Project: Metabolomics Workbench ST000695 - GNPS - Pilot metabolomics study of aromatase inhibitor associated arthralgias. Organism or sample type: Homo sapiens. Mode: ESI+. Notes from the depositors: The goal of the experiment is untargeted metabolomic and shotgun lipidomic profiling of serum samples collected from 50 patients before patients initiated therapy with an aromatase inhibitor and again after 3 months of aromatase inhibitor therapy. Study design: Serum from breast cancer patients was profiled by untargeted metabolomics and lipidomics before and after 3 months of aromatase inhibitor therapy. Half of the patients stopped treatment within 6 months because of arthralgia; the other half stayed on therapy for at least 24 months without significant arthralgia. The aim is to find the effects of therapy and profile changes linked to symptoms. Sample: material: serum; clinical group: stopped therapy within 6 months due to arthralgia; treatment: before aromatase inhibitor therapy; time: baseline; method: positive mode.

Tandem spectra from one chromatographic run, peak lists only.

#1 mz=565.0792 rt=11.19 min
{"moz": [116.9687,195.0352,268.9467,310.9971,329.0062,353.0431,371.0536,565.0746],
 "rel_int": [2,23,2,4,14,3,100,8]}

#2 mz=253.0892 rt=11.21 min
{"moz": [59.0631,88.9382,116.9682,134.9784,152.9887,195.0367,253.0906],
 "rel_int": [43,2,73,6,2,100,11]}

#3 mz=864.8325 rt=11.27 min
{"moz": [563.5375,565.5538,577.5184,579.5340,591.5676,593.5806,605.5515,619.6037,647.6394,806.5804,847.8046,864.8305],
 "rel_int": [21,63,15,6,100,5,3,3,2,3,16,73]}

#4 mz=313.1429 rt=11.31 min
{"moz": [59.0634,62.9821,81.0708,91.0554,105.0266,119.0855,149.0235,205.0843,221.1818,278.1920,296.1982,296.2276,313.1431],
 "rel_int": [9,3,3,97,4,5,100,25,5,5,13,4,43]}

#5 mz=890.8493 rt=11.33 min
{"moz": [59.0640,547.4589,549.4861,563.5312,575.4973,575.5101,577.5135,589.5552,591.5677,593.5828,603.5379,605.5496,617.5900,619.6085,645.6098,645.6365,673.6586,808.5692,808.6377,873.8209,873.8643,890.8398],
 "rel_int": [2,3,4,2,2,5,2,5,68,32,16,2,25,4,8,3,2,2,1,6,2,100]}

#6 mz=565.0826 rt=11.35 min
{"moz": [195.0356,268.9522,310.9955,329.0072,353.0406,371.0534,565.0783],
 "rel_int": [23,3,5,15,2,100,10]}

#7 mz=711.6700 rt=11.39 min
{"moz": [59.0635,195.0471,217.0114,237.0855,309.1354,323.1926,389.0609,411.0563,440.1926,626.3088,652.4640,658.4294,670.2369,676.4521,694.4682,711.6778],
 "rel_int": [37,1,5,5,1,2,3,11,1,1,2,2,5,15,14,100]}

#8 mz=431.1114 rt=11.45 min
{"moz": [116.9683,134.9785,195.0355,237.0828,431.1098],
 "rel_int": [14,3,65,100,12]}

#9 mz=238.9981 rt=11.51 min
{"moz": [59.0506,67.0560,77.0381,98.9777,105.0343,110.0740,116.9706,117.9713,119.0839,134.9776,135.9837,136.0726,152.8945,163.0755,175.1512,180.9769,185.1271,196.0433,197.0405,238.9999],
 "rel_int": [6,2,10,6,18,6,57,9,5,3,8,2,5,40,2,4,2,14,35,100]}

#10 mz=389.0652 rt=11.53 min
{"moz": [116.9685,134.9783,195.0360,371.0538,389.0647],
 "rel_int": [25,4,100,19,7]}

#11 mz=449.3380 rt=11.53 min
{"moz": [59.0634,98.9882,116.9659,195.0361,199.1712,254.9785,254.9988,255.0946,255.1115,255.1791,266.9587,321.0013,326.8918,345.2362,369.2977,389.1857,391.0743,413.3002,414.3050,432.3040,432.3436,449.3391],
 "rel_int": [64,2,20,79,19,8,3,14,8,8,8,3,9,3,13,10,7,10,3,4,25,100]}

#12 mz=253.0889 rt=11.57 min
{"moz": [59.0631,88.9376,116.9682,134.9786,152.9895,195.0360,253.0900],
 "rel_int": [42,3,67,5,2,100,11]}

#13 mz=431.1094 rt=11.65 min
{"moz": [116.9687,134.9791,195.0360,237.0830,431.1132],
 "rel_int": [15,3,68,100,9]}

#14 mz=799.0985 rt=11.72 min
{"moz": [217.0171,393.0353,411.0457,587.0548,605.0735,799.1019],
 "rel_int": [51,2,100,5,33,20]}

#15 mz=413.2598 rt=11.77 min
{"moz": [59.0626,116.9682,146.8746,148.8885,195.0364,217.0162,218.0201,219.0233,232.9827,250.9935,269.0074,293.0040,301.1395,311.0136,350.1538,352.9651,353.0270,353.0599,371.0351,371.0600,395.2975,396.2632,396.2786],
 "rel_int": [3,2,3,8,8,11,7,12,76,34,3,100,6,43,2,2,14,10,3,5,4,4,2]}

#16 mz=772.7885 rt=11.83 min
{"moz": [97.1009,111.1173,125.1320,184.0733,279.2348,298.2738,475.5221,492.5476,517.5022,571.6062,643.6562,755.7606,772.7878],
 "rel_int": [3,2,3,21,4,3,41,5,2,3,2,80,100]}

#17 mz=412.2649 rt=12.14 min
{"moz": [59.0515,59.0621,87.0442,100.1120,117.0922,175.1322,195.0333,217.0176,218.0205,232.9825,250.9914,293.0004,310.9784,311.0133,352.0388,367.2679,371.1633,395.2627,412.2701],
 "rel_int": [3,2,2,4,3,2,5,96,100,14,5,13,6,5,8,2,6,18,96]}

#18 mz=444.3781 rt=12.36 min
{"moz": [59.0632,129.0576,185.1185,195.0377,217.0144,250.1779,315.1787,347.3139,384.2337,384.3375,409.3651,427.3060,427.3481,427.3714,427.3948,444.3775],
 "rel_int": [42,2,14,7,4,30,22,12,6,5,5,47,5,3,5,100]}

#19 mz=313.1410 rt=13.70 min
{"moz": [59.0616,91.0554,105.0291,149.0235,205.0848,226.9859,239.0895,269.0377,295.2090,296.2002,313.1454],
 "rel_int": [4,94,6,100,34,13,2,9,7,12,47]}

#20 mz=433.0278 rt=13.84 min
{"moz": [116.9686,195.0351,196.0357,197.0410,217.0172,221.0024,237.0857,238.0875,238.9992,239.0894,263.0473,269.0034,314.9857,345.0526,348.1309,416.2199,433.0232],
 "rel_int": [6,33,13,7,18,5,10,16,100,37,3,2,3,6,3,3,41]}

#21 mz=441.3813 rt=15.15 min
{"moz": [59.0627,87.0441,116.9685,153.0040,195.0370,217.0175,217.0298,232.9914,247.0824,254.9687,259.0594,260.9449,276.9596,277.0641,287.9542,294.9660,321.2072,336.9858,362.9895,364.1928,378.1701,378.1789,378.1900,378.2130,379.0121,380.9646,381.0229,381.2589,383.1889,383.3004,406.2745,423.2678,424.2478,424.4184,424.4445,441.3830],
 "rel_int": [62,18,6,17,37,10,10,12,16,6,10,10,26,7,7,22,32,44,11,34,12,35,17,19,15,15,31,12,16,54,16,33,24,12,12,100]}

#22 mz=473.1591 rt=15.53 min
{"moz": [59.0626,116.9685,134.9788,195.0354,201.0470,217.0190,237.0831,279.0973,388.2131,412.9683,473.1582],
 "rel_int": [3,11,2,79,2,2,100,22,3,2,22]}

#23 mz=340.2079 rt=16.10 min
{"moz": [59.0623,87.0448,116.9685,158.9953,195.0314,217.0208,239.0042,265.1808,299.0274,305.2399,323.2044,340.2096],
 "rel_int": [8,1,1,1,2,6,9,5,2,1,8,100]}

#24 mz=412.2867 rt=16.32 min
{"moz": [87.0446,100.1136,195.0322,217.0175,218.0209,232.9817,250.9916,293.0044,310.9758,311.0153,352.0397,371.1646,395.2624],
 "rel_int": [2,5,3,100,88,10,3,15,5,3,8,4,14]}

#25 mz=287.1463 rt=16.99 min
{"moz": [59.0640,104.9900,113.0581,116.9675,227.0195,227.0439,252.1994,270.2136,270.2793,287.1483],
 "rel_int": [20,10,17,4,6,15,6,11,100,76]}

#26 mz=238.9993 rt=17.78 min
{"moz": [59.0516,59.0634,77.0382,80.9508,88.9363,98.9786,105.0331,116.9675,117.9709,152.8912,163.0754,180.9784,195.0281,196.0401,197.0399,238.9998],
 "rel_int": [2,2,1,1,1,1,12,19,4,2,20,4,1,5,16,100]}
